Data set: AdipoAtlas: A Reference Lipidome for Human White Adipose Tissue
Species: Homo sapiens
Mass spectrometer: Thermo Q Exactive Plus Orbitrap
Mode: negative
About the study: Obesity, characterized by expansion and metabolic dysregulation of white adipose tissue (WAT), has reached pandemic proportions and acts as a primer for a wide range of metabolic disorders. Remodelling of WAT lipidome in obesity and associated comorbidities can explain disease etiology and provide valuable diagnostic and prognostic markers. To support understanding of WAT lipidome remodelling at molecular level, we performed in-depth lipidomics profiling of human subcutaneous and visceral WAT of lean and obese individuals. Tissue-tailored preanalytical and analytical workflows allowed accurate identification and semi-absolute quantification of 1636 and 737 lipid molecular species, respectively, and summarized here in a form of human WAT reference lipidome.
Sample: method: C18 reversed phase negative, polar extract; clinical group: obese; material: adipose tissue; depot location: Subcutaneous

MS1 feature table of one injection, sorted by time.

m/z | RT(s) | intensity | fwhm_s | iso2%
374.833 | 53 | 4.2e4 | 2 | -
138.860 | 55 | 1.7e5 | 13 | -
136.862 | 56 | 2.9e5 | 14 | -
180.813 | 56 | 9.9e4 | 9 | -
182.810 | 56 | 5.8e4 | 10 | -
316.937 | 56 | 5.5e4 | 4 | -
948.784 | 56 | 3.8e4 | 2 | -
136.863 | 56 | 9.1e5 | 15 | -
224.803 | 56 | 5.9e5 | 3 | -
176.817 | 56 | 3.4e5 | 11 | -
155.874 | 56 | 2.9e5 | 3 | -
146.966 | 56 | 2.2e5 | 8 | -
1122.766 | 56 | 9.3e4 | 6 | -
908.777 | 56 | 9.1e4 | 6 | 79
163.897 | 56 | 7.4e4 | 8 | -
1025.800 | 56 | 5.5e4 | 10 | -
1044.751 | 56 | 5.4e4 | 6 | 68
987.793 | 56 | 5.3e4 | 10 | -
134.866 | 57 | 1.1e6 | 11 | -
178.815 | 57 | 4.1e5 | 12 | -
918.806 | 57 | 2.1e5 | 7 | -
121.944 | 57 | 1.7e5 | 5 | -
300.884 | 57 | 1.2e5 | 4 | -
243.062 | 57 | 1.2e5 | 12 | -
220.871 | 57 | 1.2e5 | 4 | -
157.872 | 57 | 1.0e5 | 3 | -
255.922 | 57 | 9.3e4 | 4 | -
748.837 | 57 | 8.7e4 | 8 | -
981.778 | 57 | 7.2e4 | 5 | -
384.922 | 57 | 6.2e4 | 7 | -
119.907 | 57 | 6.2e4 | 5 | -
744.821 | 57 | 5.4e4 | 5 | -
162.912 | 57 | 5.3e4 | 4 | -
762.773 | 57 | 5.0e4 | 6 | -
709.829 | 57 | 4.2e4 | 5 | -
879.797 | 57 | 4.1e4 | 4 | -
675.835 | 57 | 4.0e4 | 5 | -
832.758 | 57 | 3.5e4 | 5 | -
298.887 | 57 | 8.9e5 | 4 | -
500.852 | 57 | 7.4e5 | 4 | -
432.865 | 57 | 6.3e5 | 4 | -
114.990 | 57 | 5.2e5 | 8 | -
100.933 | 57 | 5.1e5 | 5 | -
112.983 | 57 | 4.5e5 | 5 | -
172.941 | 57 | 3.7e5 | 5 | -
570.837 | 57 | 3.3e5 | 5 | -
391.897 | 57 | 2.5e5 | 4 | -
286.861 | 57 | 1.8e5 | 4 | -
422.836 | 57 | 1.3e5 | 4 | -
774.799 | 57 | 1.2e5 | 6 | -
124.007 | 57 | 1.1e5 | 5 | -
694.786 | 57 | 9.6e4 | 3 | -
777.816 | 57 | 9.4e4 | 5 | -
436.859 | 57 | 9.0e4 | 3 | -
356.846 | 57 | 9.0e4 | 4 | -
778.815 | 57 | 8.0e4 | 6 | -
952.798 | 57 | 7.1e4 | 5 | -
572.834 | 57 | 6.5e4 | 5 | -
924.820 | 57 | 5.4e4 | 10 | -
1055.779 | 57 | 5.4e4 | 9 | -
681.848 | 57 | 5.1e4 | 4 | -
109.006 | 58 | 1.1e6 | 5 | -
156.963 | 58 | 1.1e6 | 5 | 10
170.944 | 58 | 1.1e6 | 5 | -
228.903 | 58 | 8.3e5 | 4 | -
364.877 | 58 | 7.1e5 | 4 | -
568.840 | 58 | 5.8e5 | 4 | -
230.900 | 58 | 5.3e5 | 4 | -
119.947 | 58 | 4.8e5 | 5 | -
502.849 | 58 | 4.2e5 | 4 | -
401.925 | 58 | 3.7e5 | 5 | -
850.818 | 58 | 3.3e5 | 6 | 25
265.950 | 58 | 3.3e5 | 5 | -
638.824 | 58 | 2.5e5 | 5 | -
323.909 | 58 | 2.4e5 | 4 | -
288.858 | 58 | 2.1e5 | 4 | -
772.802 | 58 | 1.9e5 | 4 | -
492.821 | 58 | 1.5e5 | 4 | -
527.871 | 58 | 1.5e5 | 4 | -
558.811 | 58 | 1.4e5 | 4 | -
787.845 | 58 | 1.4e5 | 10 | -
626.798 | 58 | 1.3e5 | 4 | -
490.824 | 58 | 1.2e5 | 4 | -
840.789 | 58 | 1.1e5 | 7 | 88
354.849 | 58 | 1.0e5 | 4 | -
468.896 | 58 | 1.0e5 | 6 | -
560.808 | 58 | 1.0e5 | 4 | -
719.858 | 58 | 1.0e5 | 10 | -
424.833 | 58 | 9.9e4 | 3 | -
160.915 | 58 | 9.6e4 | 4 | -
448.943 | 58 | 9.2e4 | 6 | -
628.795 | 58 | 9.1e4 | 4 | -
218.874 | 58 | 8.8e4 | 4 | -
281.951 | 58 | 8.7e4 | 7 | -
368.872 | 58 | 8.4e4 | 5 | -
335.061 | 58 | 7.7e4 | 9 | -
696.782 | 58 | 7.7e4 | 3 | -
131.035 | 58 | 7.6e4 | 18 | -
1020.785 | 58 | 7.0e4 | 4 | -
976.764 | 58 | 6.7e4 | 9 | -
